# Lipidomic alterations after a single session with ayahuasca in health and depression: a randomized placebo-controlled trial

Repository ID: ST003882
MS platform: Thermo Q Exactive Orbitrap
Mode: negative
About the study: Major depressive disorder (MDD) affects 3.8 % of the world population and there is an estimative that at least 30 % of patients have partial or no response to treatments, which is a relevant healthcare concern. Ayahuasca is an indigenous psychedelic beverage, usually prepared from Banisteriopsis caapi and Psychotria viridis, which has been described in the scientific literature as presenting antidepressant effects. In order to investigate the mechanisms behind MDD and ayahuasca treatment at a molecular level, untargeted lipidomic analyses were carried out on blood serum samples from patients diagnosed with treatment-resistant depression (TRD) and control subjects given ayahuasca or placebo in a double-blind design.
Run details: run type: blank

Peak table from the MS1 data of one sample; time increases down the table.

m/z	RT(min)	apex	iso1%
256.9459	10.71	4.2e5	-
350.9478	10.71	2.8e5	-
657.3159	10.71	2.5e5	-
183.1026	10.71	2.2e5	-
141.0242	10.71	2.2e5	-
334.9928	10.72	3.5e5	-
224.0233	10.72	2.8e5	-
437.2762	10.72	2.7e5	-
705.6759	10.74	4.3e5	-
869.6102	10.74	3.6e5	-
316.9244	10.74	3.2e5	-
510.9183	10.74	3.1e5	-
216.9178	10.74	2.6e5	-
354.9257	10.74	2.6e5	-
495.3363	10.74	2.4e5	-
203.9999	10.74	2.4e5	-
332.8838	10.74	2.4e5	-
151.0398	10.74	2.3e5	-
441.0176	10.74	2.0e5	-
873.3028	10.75	4.4e5	81
242.1762	10.75	4.3e5	-
372.8863	10.75	3.8e5	-
819.5952	10.75	3.4e5	-
328.8846	10.75	2.7e5	-
294.8884	10.75	2.6e5	-
492.9622	10.76	4.0e5	-
749.7022	10.76	3.3e5	-
373.0106	10.76	2.6e5	-
203.0297	10.76	2.3e5	-
429.2126	10.76	2.2e5	-
537.3892	10.76	2.1e5	-
283.1913	10.77	2.5e5	-
297.0080	10.79	3.9e5	-
306.0265	10.79	3.3e5	-
416.9417	10.79	3.1e5	-
491.2456	10.79	2.8e5	-
703.6610	10.79	2.4e5	-
369.3008	10.82	3.4e5	-
457.9988	10.82	3.4e5	-
343.1761	10.82	3.2e5	-
375.1662	10.82	3.2e5	-
561.3262	10.82	2.7e5	-
503.2860	10.82	2.2e5	-
433.2078	10.83	2.5e5	-
417.2497	10.83	1.9e5	-
839.3261	10.84	4.4e5	-
875.3015	10.84	3.8e5	-
760.4054	10.84	2.8e5	-
330.9468	10.84	2.4e5	-
674.9251	10.84	2.3e5	-
627.5202	10.85	4.4e5	-
531.2830	10.85	4.2e5	-
494.5024	10.85	3.5e5	-
745.7078	10.85	3.2e5	-
472.9168	10.85	2.9e5	-
417.3226	10.85	2.7e5	-
351.2517	10.85	2.2e5	-
141.0120	10.86	4.1e5	-
670.5742	10.86	3.5e5	-
440.9495	10.86	3.1e5	-
487.2904	10.86	3.1e5	-
327.2542	10.86	3.0e5	-
198.9755	10.86	2.8e5	-
216.9889	10.86	2.6e5	-
621.0013	10.86	2.6e5	-
336.9520	10.86	2.2e5	-
653.5362	10.88	3.0e5	-
209.9690	10.88	2.6e5	-
473.2775	10.88	2.5e5	-
155.1077	10.88	2.3e5	-
389.2902	10.88	2.1e5	-
423.2604	10.88	2.1e5	-
679.5510	10.89	4.2e5	-
803.7500	10.89	2.7e5	-
361.2234	10.89	2.5e5	-
203.9825	10.90	3.3e5	-
549.3650	10.90	3.0e5	-
303.1450	10.90	2.5e5	-
747.7230	10.91	4.0e5	64
151.0400	10.91	2.8e5	-
387.1663	10.91	2.2e5	-
411.3480	10.91	2.1e5	-
301.2020	10.91	2.1e5	-
125.0431	10.92	2.8e5	-
359.2079	10.92	2.8e5	-
508.5183	10.94	4.1e5	-
529.4625	10.95	3.4e5	-
461.2397	10.95	2.8e5	-
327.1451	10.95	2.6e5	-
394.9773	10.96	4.5e5	-
113.0608	10.96	3.7e5	-
202.0296	10.96	3.1e5	-
298.2469	10.96	2.6e5	-
174.9924	10.96	2.2e5	-
178.1238	10.96	2.0e5	-
759.4032	10.97	4.0e5	-
229.1080	10.97	2.9e5	-
314.9804	10.97	2.4e5	-
651.2464	10.97	2.4e5	-
198.9754	10.97	2.3e5	-
213.0155	10.97	2.2e5	-
302.9990	10.98	3.7e5	-
429.2495	10.98	3.1e5	-
407.2829	10.98	2.6e5	-
275.0262	10.98	2.4e5	-
925.8105	10.99	4.2e5	73
791.7491	10.99	2.4e5	-
173.0819	10.99	2.0e5	-
372.8865	11.01	2.5e5	-
338.2395	11.01	2.5e5	-
417.2495	11.01	2.2e5	-
438.9671	11.02	3.7e5	-
192.1394	11.02	2.5e5	-
309.2050	11.02	2.3e5	-
719.7233	11.03	2.8e5	-
199.0528	11.03	2.1e5	-
871.6591	11.03	1.9e5	-
684.5972	11.04	3.3e5	-
373.2233	11.04	2.9e5	-
287.0447	11.04	2.6e5	-
833.7963	11.04	2.5e5	-
457.2810	11.05	2.1e5	-
141.0120	11.07	2.9e5	-
167.9317	11.07	2.3e5	-
890.5142	11.08	2.9e5	-
389.2182	11.08	2.7e5	-
453.3953	11.08	2.2e5	-
1005.5535	11.09	4.3e5	-
464.0157	11.09	3.7e5	-
789.7703	11.09	3.4e5	-
395.3894	11.09	3.3e5	-
363.2025	11.09	3.1e5	-
305.1607	11.09	3.0e5	-
457.2447	11.09	2.3e5	-
137.0607	11.09	1.9e5	-
447.2710	11.10	3.5e5	-
215.1288	11.10	3.1e5	-
155.1076	11.10	2.9e5	-
489.2701	11.10	2.9e5	-
313.2386	11.10	2.5e5	-
399.2387	11.10	2.4e5	-
323.2206	11.11	3.6e5	-
276.9587	11.11	3.4e5	-
561.3273	11.11	3.0e5	-
411.3480	11.11	2.9e5	-
415.1974	11.11	2.8e5	-
853.5387	11.13	3.8e5	-
879.5301	11.13	3.5e5	-
878.5334	11.13	3.5e5	-
949.5700	11.13	3.3e5	-
660.5532	11.13	3.2e5	-
303.1814	11.13	3.1e5	-
234.9758	11.13	3.0e5	-
399.2028	11.13	2.9e5	-
172.1425	11.13	2.8e5	-
731.7283	11.13	2.7e5	-
1067.5511	11.13	2.6e5	-
790.7727	11.13	2.1e5	-
287.0443	11.14	3.4e5	-
327.1451	11.14	3.3e5	-
834.5454	11.14	3.2e5	-
144.1111	11.14	2.7e5	-
270.2522	11.14	2.6e5	-
200.1738	11.14	2.6e5	-
487.2903	11.14	2.5e5	-
898.6113	11.15	2.5e5	-
375.2387	11.15	2.5e5	-
287.1138	11.15	2.5e5	-
429.2492	11.15	2.5e5	-
1003.6073	11.16	4.0e5	-
919.5686	11.16	3.8e5	-
1006.5815	11.16	3.7e5	86
831.8167	11.16	2.8e5	-
854.5324	11.16	2.0e5	-
702.5964	11.17	3.9e5	-
158.1266	11.17	3.9e5	-
257.0520	11.17	3.3e5	-
350.9477	11.17	3.2e5	-
615.2698	11.17	2.3e5	-
931.6069	11.18	4.0e5	-
689.5576	11.18	3.0e5	-
1043.5293	11.18	2.9e5	-
206.9944	11.18	2.7e5	-
102.8500	11.18	2.1e5	-
801.5525	11.20	4.4e5	-
1004.6091	11.20	3.9e5	-
543.2300	11.20	3.3e5	-
300.0813	11.20	2.8e5	-
989.5741	11.20	2.7e5	-
429.2129	11.20	2.7e5	-
465.9868	11.20	2.6e5	-
303.1814	11.20	2.6e5	-
352.9485	11.20	2.5e5	-
280.9789	11.21	3.9e5	-
853.5324	11.21	3.8e5	-
358.9618	11.21	3.4e5	-
800.5560	11.22	3.2e5	-
1076.5929	11.23	4.1e5	-
237.9927	11.23	2.5e5	-
261.1346	11.23	2.4e5	-
447.2710	11.24	3.6e5	-
151.0399	11.24	2.8e5	-
927.5760	11.24	2.0e5	-
977.9211	11.26	3.3e5	-
281.1743	11.26	2.5e5	-
245.1395	11.26	2.2e5	-
873.5887	11.27	4.2e5	60
173.1183	11.27	3.4e5	-
428.5809	11.27	2.1e5	-
253.1429	11.28	3.2e5	-
415.1973	11.28	2.9e5	-
351.2516	11.28	2.9e5	-
487.2908	11.28	2.5e5	-
1077.5942	11.28	2.5e5	-
873.8644	11.28	2.0e5	-
802.8107	11.29	4.1e5	-
835.6147	11.29	3.3e5	-
971.8317	11.29	3.1e5	-
1111.5688	11.29	2.8e5	-
285.0264	11.29	2.6e5	-
284.0301	11.29	2.6e5	-
871.5921	11.30	4.0e5	-
1075.5911	11.30	3.1e5	-
898.6108	11.30	2.9e5	91
224.0233	11.30	2.7e5	-
396.1463	11.30	2.3e5	-
102.8509	11.30	2.2e5	-
1113.5672	11.32	4.1e5	-
1112.5704	11.32	3.1e5	-
1000.8654	11.32	2.6e5	-
447.2236	11.33	2.7e5	-
341.1604	11.33	2.5e5	-
429.2126	11.34	3.1e5	-
489.1908	11.34	3.1e5	-
764.5995	11.34	3.0e5	-
203.9999	11.34	2.7e5	-
535.5459	11.34	2.6e5	-
775.6724	11.35	4.0e5	-
843.5926	11.35	3.6e5	-
194.9886	11.35	3.1e5	-
419.2396	11.35	2.9e5	-
509.3560	11.35	2.9e5	-
173.0818	11.35	2.8e5	-
443.2284	11.35	2.5e5	-
267.1239	11.35	2.4e5	-
297.0080	11.35	2.2e5	-
885.8999	11.36	3.6e5	-
669.2957	11.36	3.3e5	-
475.1747	11.36	2.5e5	-
243.0873	11.36	2.5e5	-
199.0527	11.36	2.4e5	-
451.4520	11.36	2.2e5	-
216.9943	11.37	3.4e5	-
313.1292	11.37	2.9e5	-
231.0875	11.37	2.1e5	-
807.6215	11.40	4.1e5	-
238.9894	11.40	3.2e5	-
851.6322	11.40	2.4e5	-
137.0607	11.40	2.2e5	-
457.2807	11.40	2.2e5	-
592.2807	11.40	2.1e5	-
141.0617	11.40	1.7e5	-
469.0291	11.41	3.7e5	-
170.9112	11.41	2.4e5	-
125.9947	11.41	2.2e5	-
193.9619	11.41	1.7e5	-
483.1734	11.42	2.5e5	-
209.0670	11.42	2.2e5	-
297.1704	11.43	2.2e5	-
174.9923	11.43	2.1e5	-
214.1530	11.43	2.1e5	-
245.1395	11.46	2.6e5	-
311.1497	11.46	2.4e5	-
281.1742	11.46	2.0e5	-
389.2902	11.47	2.1e5	-
448.9967	11.47	2.0e5	-
217.0133	11.48	3.7e5	-
495.2244	11.48	2.5e5	-
257.0519	11.48	2.5e5	-
255.1604	11.48	2.3e5	-
369.1914	11.48	2.1e5	-
394.9762	11.49	3.2e5	-
927.9465	11.49	3.2e5	-
296.0654	11.49	2.2e5	-
487.2546	11.49	2.1e5	-
257.2396	11.49	2.0e5	-
340.2938	11.51	2.5e5	-
125.0971	11.51	2.4e5	-
563.5766	11.51	2.2e5	-
150.0018	11.51	2.2e5	-
273.0982	11.51	2.1e5	-
396.9307	11.51	1.9e5	-
287.0447	11.52	2.7e5	-
523.2555	11.52	2.3e5	-
391.2337	11.52	2.2e5	-
520.9708	11.52	2.1e5	-
341.3060	11.52	2.0e5	-
382.3410	11.52	2.0e5	-
494.3413	11.52	1.9e5	-
847.6523	11.53	4.3e5	-
687.3634	11.53	3.3e5	-
536.2709	11.53	3.2e5	-
411.1788	11.53	2.8e5	-
508.2397	11.53	2.4e5	-
483.1734	11.53	2.2e5	-
669.2955	11.54	3.9e5	-
469.1577	11.54	3.3e5	-
418.2156	11.54	2.7e5	-
202.9968	11.54	2.4e5	-
519.2405	11.54	2.2e5	-
329.1969	11.54	2.0e5	-
362.9818	11.55	4.1e5	-
619.2999	11.55	3.5e5	-
487.2906	11.55	3.4e5	-
689.5571	11.55	2.6e5	-
760.7988	11.55	2.4e5	-
423.4208	11.55	2.2e5	-
141.0532	11.55	2.2e5	-
745.7810	11.57	4.4e5	63
306.0265	11.57	2.4e5	-
254.9612	11.57	2.1e5	-
317.1241	11.57	1.9e5	-
135.0452	11.57	1.9e5	-
165.0669	11.57	1.8e5	-
969.9938	11.58	2.8e5	-
208.0155	11.58	2.5e5	-
457.9987	11.58	2.3e5	-
213.0770	11.58	2.1e5	-
759.7962	11.59	4.5e5	-
341.2227	11.59	2.7e5	-
231.0873	11.59	2.5e5	-
199.0527	11.59	2.3e5	-
501.3068	11.59	2.1e5	-
243.1963	11.59	1.8e5	-
217.0137	11.60	4.1e5	-
108.9964	11.60	2.4e5	-
172.1060	11.60	2.2e5	-
387.2392	11.60	2.1e5	-
577.5928	11.61	3.4e5	-
1090.8292	11.61	3.2e5	-
1089.8278	11.61	2.7e5	-
301.0107	11.61	2.5e5	-
137.0607	11.61	2.5e5	-
159.9755	11.61	2.5e5	-
243.0872	11.61	2.4e5	-
477.3247	11.61	2.3e5	-
203.9999	11.61	2.3e5	-
125.0971	11.61	2.3e5	-
377.9666	11.61	2.2e5	-
431.1916	11.61	2.2e5	-
353.1990	11.61	1.9e5	-
231.1237	11.61	1.8e5	-
451.2108	11.63	3.2e5	-
380.1578	11.64	2.1e5	-
314.1685	11.64	2.1e5	-
101.0608	11.64	2.1e5	-
605.6240	11.65	2.2e5	-
234.9757	11.65	2.1e5	-
455.2653	11.65	1.8e5	-
787.8266	11.66	3.3e5	-
1163.8948	11.66	3.2e5	-
464.0155	11.66	3.1e5	-
377.2182	11.66	2.5e5	-
397.1614	11.67	2.4e5	-
465.9863	11.67	2.2e5	-
419.2397	11.67	2.0e5	-
216.9888	11.67	1.7e5	-
340.2937	11.69	3.5e5	-
349.1420	11.69	2.5e5	-
351.2517	11.69	2.5e5	-
531.3167	11.69	2.4e5	-
427.2336	11.69	2.4e5	-
203.0926	11.69	2.1e5	-
473.2388	11.70	3.4e5	-
144.1110	11.70	1.9e5	-
379.1975	11.71	3.8e5	-
801.8427	11.71	3.0e5	-
253.1075	11.71	2.7e5	-
283.1184	11.71	2.5e5	-
250.9814	11.71	2.0e5	-
333.1919	11.72	3.5e5	-
391.1974	11.72	3.3e5	-
436.1823	11.72	2.4e5	-
197.0819	11.72	2.1e5	-
172.1424	11.73	4.4e5	-
141.0226	11.73	3.2e5	-
495.4418	11.73	2.9e5	-
467.2056	11.73	2.6e5	-
195.1027	11.73	2.6e5	-
313.2749	11.73	2.5e5	-
111.0451	11.73	2.3e5	-
309.2050	11.75	3.8e5	-
197.9632	11.75	2.6e5	-
479.3228	11.75	2.6e5	-
257.2395	11.75	2.5e5	-
1164.8961	11.75	2.5e5	-
627.0182	11.75	2.5e5	-
335.1267	11.75	2.4e5	-
537.4881	11.75	2.4e5	-
475.1748	11.75	2.4e5	-
